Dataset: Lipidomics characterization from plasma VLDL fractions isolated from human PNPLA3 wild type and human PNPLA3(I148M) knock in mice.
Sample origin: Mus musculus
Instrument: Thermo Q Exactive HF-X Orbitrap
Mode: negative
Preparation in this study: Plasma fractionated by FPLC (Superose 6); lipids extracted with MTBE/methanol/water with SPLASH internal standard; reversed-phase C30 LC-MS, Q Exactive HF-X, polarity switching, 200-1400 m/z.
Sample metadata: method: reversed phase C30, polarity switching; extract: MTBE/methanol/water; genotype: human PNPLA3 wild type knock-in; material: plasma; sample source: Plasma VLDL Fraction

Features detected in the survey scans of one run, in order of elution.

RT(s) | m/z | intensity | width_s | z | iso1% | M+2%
816 | 356.9013 | 3.0e5 | 10 | - | - | -
816 | 560.8764 | 2.3e5 | 6 | - | - | -
816 | 656.8233 | 1.6e5 | 43 | - | - | -
816 | 358.8995 | 1.1e5 | 13 | - | - | -
816 | 562.8751 | 8.9e4 | 16 | - | - | -
816 | 446.9064 | 9.7e4 | 33 | - | - | -
817 | 514.8942 | 7.9e4 | 23 | - | - | -
818 | 257.9395 | 1.2e5 | 38 | - | - | -
819 | 280.9401 | 2.1e5 | 26 | - | - | -
819 | 249.9640 | 1.5e5 | 41 | - | - | -
820 | 764.5251 | 1.9e5 | 9 | 1 | 40 | -
820 | 280.0900 | 1.2e5 | 8 | - | - | -
820 | 331.9732 | 1.1e5 | 28 | - | - | -
820 | 452.9232 | 1.1e5 | 13 | - | - | -
820 | 337.9064 | 9.7e4 | 37 | - | - | -
820 | 200.9190 | 8.1e4 | 21 | - | - | -
821 | 620.8648 | 3.3e5 | 67 | - | - | -
821 | 774.5459 | 1.7e5 | 9 | 1 | 76 | -
821 | 312.9113 | 1.1e5 | 31 | - | - | -
821 | 766.5386 | 9.2e4 | 10 | - | - | -
821 | 756.9459 | 8.1e4 | 19 | - | - | -
821 | 634.8807 | 8.1e4 | 20 | - | - | -
822 | 384.9359 | 2.6e5 | 29 | - | - | -
822 | 310.9313 | 1.6e5 | 38 | - | - | -
822 | 507.2078 | 1.2e5 | 64 | - | - | -
822 | 248.8270 | 9.2e4 | 7 | - | - | -
822 | 219.0984 | 7.3e4 | 58 | - | - | -
823 | 281.0836 | 2.6e5 | 64 | - | - | -
823 | 249.1171 | 1.0e5 | 81 | - | - | -
823 | 453.1358 | 7.8e4 | 13 | - | - | -
824 | 786.5672 | 2.6e5 | 12 | 1 | 57 | -
824 | 843.5958 | 1.8e5 | 11 | - | - | -
824 | 378.9188 | 1.2e5 | 34 | - | - | -
824 | 396.8916 | 1.0e5 | 34 | - | - | -
824 | 590.8980 | 1.0e5 | 29 | - | - | -
824 | 327.0928 | 7.3e4 | 17 | - | - | -
825 | 263.9854 | 1.6e5 | 40 | - | - | -
825 | 884.5646 | 1.1e5 | 16 | - | - | -
825 | 249.1196 | 9.9e4 | 19 | - | - | -
825 | 772.5305 | 9.3e4 | 8 | - | - | -
